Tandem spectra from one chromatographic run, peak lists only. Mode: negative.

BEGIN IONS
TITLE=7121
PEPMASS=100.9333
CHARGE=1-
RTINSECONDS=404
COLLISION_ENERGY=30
99.9256 1
100.9333 100
END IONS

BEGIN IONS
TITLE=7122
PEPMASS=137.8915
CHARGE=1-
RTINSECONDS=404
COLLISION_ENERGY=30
43.9048 1
59.0500 1
61.8850 1
137.8914 100
END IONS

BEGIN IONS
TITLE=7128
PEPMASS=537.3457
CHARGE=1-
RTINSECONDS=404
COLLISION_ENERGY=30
80.9652 16
116.9284 9
129.1281 6
174.1764 5
213.0956 18
217.0891 12
222.8844 5
281.0520 17
308.6822 6
351.2529 16
415.1970 7
434.2639 20
435.2612 100
463.2950 5
END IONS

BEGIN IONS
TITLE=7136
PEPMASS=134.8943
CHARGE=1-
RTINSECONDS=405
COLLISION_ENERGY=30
117.9178 1
134.8943 100
END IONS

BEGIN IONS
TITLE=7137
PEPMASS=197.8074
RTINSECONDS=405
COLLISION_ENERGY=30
160.8416 24
162.8387 67
197.8075 100
END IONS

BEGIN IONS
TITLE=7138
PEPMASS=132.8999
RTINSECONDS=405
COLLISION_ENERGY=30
100.9333 22
115.9203 100
116.9202 3
132.9001 23
END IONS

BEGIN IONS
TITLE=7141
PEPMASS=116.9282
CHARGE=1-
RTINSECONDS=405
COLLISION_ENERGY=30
99.9255 2
116.9284 100
END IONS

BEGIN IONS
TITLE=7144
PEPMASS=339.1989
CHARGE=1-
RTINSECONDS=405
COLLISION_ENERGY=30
53.8000 1
61.9650 1
124.4026 1
163.1123 5
339.1960 100
END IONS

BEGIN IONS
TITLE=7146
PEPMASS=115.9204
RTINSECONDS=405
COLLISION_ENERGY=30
99.9256 3
115.9204 100
END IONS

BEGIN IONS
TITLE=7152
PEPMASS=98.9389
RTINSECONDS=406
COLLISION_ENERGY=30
97.9309 1
98.9066 1
98.9389 100
END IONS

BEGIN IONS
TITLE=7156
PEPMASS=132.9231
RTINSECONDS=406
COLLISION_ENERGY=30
100.9333 22
115.9204 100
116.9203 3
132.9230 41
END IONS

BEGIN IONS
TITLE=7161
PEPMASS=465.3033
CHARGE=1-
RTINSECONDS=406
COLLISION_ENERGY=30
96.9599 8
465.3027 100
END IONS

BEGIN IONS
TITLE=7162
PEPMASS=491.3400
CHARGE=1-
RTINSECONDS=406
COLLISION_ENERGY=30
434.2639 21
435.2610 100
436.2623 3
END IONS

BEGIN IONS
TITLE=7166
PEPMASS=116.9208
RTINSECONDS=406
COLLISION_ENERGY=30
99.9256 100
END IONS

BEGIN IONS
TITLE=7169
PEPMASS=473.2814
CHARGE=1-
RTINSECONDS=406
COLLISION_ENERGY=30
71.0136 1
72.9255 1
75.0086 2
77.9728 1
113.0243 1
473.2804 100
END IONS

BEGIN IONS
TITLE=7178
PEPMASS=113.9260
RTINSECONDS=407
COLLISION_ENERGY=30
44.9980 1
97.9311 2
113.9259 100
END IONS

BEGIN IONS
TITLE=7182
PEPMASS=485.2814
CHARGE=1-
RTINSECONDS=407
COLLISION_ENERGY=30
53.9211 4
100.9333 1
382.2511 1
470.2661 1
485.2812 100
END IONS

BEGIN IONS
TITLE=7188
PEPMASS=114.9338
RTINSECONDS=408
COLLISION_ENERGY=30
97.9310 2
99.9256 14
114.9338 100
END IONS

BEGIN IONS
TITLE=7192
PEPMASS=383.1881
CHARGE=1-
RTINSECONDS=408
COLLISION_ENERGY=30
84.9385 7
99.9256 3
100.9334 9
116.9282 37
321.1883 5
337.3468 3
339.1987 15
365.1784 3
383.1879 100
END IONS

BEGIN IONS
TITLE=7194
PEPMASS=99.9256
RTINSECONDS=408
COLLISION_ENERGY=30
83.9310 2
99.9256 100
END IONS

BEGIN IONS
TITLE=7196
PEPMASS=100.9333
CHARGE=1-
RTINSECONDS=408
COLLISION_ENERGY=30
99.9254 1
100.9333 100
END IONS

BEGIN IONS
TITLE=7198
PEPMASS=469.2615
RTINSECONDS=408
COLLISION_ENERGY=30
100.9333 100
241.2163 3
END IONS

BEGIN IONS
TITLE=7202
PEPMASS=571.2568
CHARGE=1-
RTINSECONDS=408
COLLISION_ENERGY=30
100.9333 10
116.9282 100
117.9285 3
126.9490 11
142.9438 4
154.9438 12
166.9440 2
170.9386 9
182.9383 5
184.9542 19
194.9389 3
197.9265 4
198.9336 13
211.9410 3
212.9491 4
229.9510 2
256.9389 12
258.9538 2
313.2381 3
314.2353 3
405.2459 3
509.2560 9
553.2456 6
571.2560 20
END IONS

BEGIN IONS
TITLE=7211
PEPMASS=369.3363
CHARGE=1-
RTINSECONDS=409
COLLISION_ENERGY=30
323.3310 12
369.3358 100
END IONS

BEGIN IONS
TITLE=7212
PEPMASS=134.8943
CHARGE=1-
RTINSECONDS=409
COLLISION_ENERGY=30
117.9179 2
134.8943 100
END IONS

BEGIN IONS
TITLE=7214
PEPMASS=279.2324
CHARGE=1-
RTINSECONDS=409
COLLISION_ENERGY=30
279.2320 100
279.2963 1
279.3125 1
END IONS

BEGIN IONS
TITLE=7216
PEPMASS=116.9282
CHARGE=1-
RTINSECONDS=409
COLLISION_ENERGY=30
99.9256 2
116.9283 100
END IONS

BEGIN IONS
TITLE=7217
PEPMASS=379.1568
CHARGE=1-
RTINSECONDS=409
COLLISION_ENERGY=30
82.9440 5
84.9386 26
85.9387 22
86.9369 26
86.9427 5
99.9256 52
100.9254 42
100.9333 37
101.9236 54
101.9329 29
102.9312 34
114.9338 15
116.9283 97
117.9284 100
118.9255 97
230.0132 4
317.1514 6
318.1578 7
319.1587 54
324.0881 7
335.1648 8
335.3318 8
336.1695 11
337.1684 70
343.1253 6
345.1382 41
362.1479 5
363.1488 76
END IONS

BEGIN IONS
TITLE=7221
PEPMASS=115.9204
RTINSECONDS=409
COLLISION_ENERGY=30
99.9256 3
115.9203 100
END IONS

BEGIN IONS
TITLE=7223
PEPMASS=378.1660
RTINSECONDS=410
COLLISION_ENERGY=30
82.9441 4
84.9385 22
97.9311 9
98.9389 6
99.9255 50
100.9333 35
114.9338 18
116.0713 3
116.9282 100
229.0166 2
316.1662 3
317.1570 22
322.0861 3
334.1762 4
335.1672 26
342.1451 3
343.1357 15
360.1548 4
361.1463 25
378.1659 25
END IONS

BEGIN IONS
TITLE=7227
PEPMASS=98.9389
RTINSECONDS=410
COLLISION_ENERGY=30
97.9312 1
98.9389 100
END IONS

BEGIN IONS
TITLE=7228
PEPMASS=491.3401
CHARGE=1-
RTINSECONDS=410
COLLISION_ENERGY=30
283.2635 4
433.2619 2
434.2638 22
435.2611 100
436.2618 4
END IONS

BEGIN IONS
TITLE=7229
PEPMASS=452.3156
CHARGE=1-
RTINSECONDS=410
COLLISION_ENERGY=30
58.0297 4
91.0551 16
100.9335 3
147.0448 15
152.9953 2
164.0712 100
304.2642 2
316.2637 5
408.3264 7
452.3198 80
END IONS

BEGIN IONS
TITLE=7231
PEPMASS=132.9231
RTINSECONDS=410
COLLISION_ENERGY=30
100.9333 22
115.9204 100
116.9203 3
132.9230 43
END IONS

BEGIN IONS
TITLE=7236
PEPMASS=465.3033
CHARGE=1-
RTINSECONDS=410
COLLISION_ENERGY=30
96.9599 8
465.3025 100
END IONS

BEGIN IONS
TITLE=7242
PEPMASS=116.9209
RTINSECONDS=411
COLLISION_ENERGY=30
99.9256 100
END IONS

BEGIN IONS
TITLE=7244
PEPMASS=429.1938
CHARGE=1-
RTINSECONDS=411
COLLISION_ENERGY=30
100.9333 100
116.9282 4
154.9438 3
172.9543 8
END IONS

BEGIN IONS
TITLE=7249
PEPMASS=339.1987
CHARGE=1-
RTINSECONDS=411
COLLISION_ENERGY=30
75.0084 1
83.8677 1
163.1121 2
339.1978 100
END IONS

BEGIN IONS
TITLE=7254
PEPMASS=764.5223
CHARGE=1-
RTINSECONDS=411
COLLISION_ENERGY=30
101.9412 3
116.9280 5
139.9564 4
157.9672 100
255.2325 6
340.1698 11
355.1566 8
358.1805 41
359.1823 2
384.1948 4
396.1966 3
414.2053 7
END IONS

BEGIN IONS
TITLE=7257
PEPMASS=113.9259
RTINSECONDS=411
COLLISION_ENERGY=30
44.9981 1
97.9312 3
113.9259 100
END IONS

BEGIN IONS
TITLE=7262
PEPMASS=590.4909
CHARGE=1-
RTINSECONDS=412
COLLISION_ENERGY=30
80.9654 17
105.0772 10
116.9282 31
211.1330 38
255.2321 20
256.2378 11
275.0398 19
298.2761 12
311.2203 13
321.1092 10
333.2090 15
334.2135 10
510.3884 17
517.1904 100
534.1946 79
554.5154 24
572.4341 15
573.2571 72
573.4475 27
END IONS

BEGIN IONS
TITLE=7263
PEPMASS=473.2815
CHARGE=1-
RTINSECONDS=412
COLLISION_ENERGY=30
75.0087 1
101.9342 1
267.1135 1
429.3360 3
473.2809 100
END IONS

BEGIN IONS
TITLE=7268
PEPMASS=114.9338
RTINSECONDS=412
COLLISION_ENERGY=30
97.9311 2
99.9256 11
114.9338 100
END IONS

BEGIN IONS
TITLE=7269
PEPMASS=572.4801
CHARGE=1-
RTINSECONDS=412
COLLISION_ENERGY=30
80.9651 100
84.0456 29
116.9283 83
175.9616 22
223.1358 29
314.2684 54
328.2849 97
369.3357 52
529.2603 31
537.4333 26
END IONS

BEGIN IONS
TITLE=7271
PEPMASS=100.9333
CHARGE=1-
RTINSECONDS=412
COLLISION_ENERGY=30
99.9255 1
100.9333 100
END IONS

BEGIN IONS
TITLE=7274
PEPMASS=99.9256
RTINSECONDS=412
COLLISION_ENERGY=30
83.9309 2
99.9256 100
END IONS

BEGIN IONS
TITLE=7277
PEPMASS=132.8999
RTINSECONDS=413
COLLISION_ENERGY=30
100.9333 23
115.9204 100
116.9204 4
132.9002 19
END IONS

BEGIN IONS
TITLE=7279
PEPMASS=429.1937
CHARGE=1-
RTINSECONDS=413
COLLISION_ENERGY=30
100.9333 100
101.9334 67
102.9313 63
116.9289 3
155.9445 2
172.9548 5
173.9559 6
174.9541 6
337.1678 2
339.1829 3
357.1580 2
383.1706 3
END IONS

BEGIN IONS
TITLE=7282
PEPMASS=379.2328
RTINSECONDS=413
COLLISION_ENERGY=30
84.9386 18
99.9255 36
100.9333 25
116.9282 75
117.9285 2
275.1497 10
317.1566 14
322.0883 3
333.2278 100
334.2299 3
335.1674 18
343.1359 11
361.1469 18
END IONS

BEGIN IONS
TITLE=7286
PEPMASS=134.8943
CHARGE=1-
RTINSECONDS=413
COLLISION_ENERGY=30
117.9178 1
134.8942 100
END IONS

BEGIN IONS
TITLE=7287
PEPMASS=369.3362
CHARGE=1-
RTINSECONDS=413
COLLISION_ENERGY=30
323.3310 12
369.3358 100
END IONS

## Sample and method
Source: Mus musculus
Instrument: Thermo Orbitrap Exploris 120
Time: 8 weeks
Dose: 12 mg/kg
Strain: C57BL/6J
Material: ileal contents
Treatment: sodium fluoride (gavage)
Extract: 80% methanol-water
Dataset: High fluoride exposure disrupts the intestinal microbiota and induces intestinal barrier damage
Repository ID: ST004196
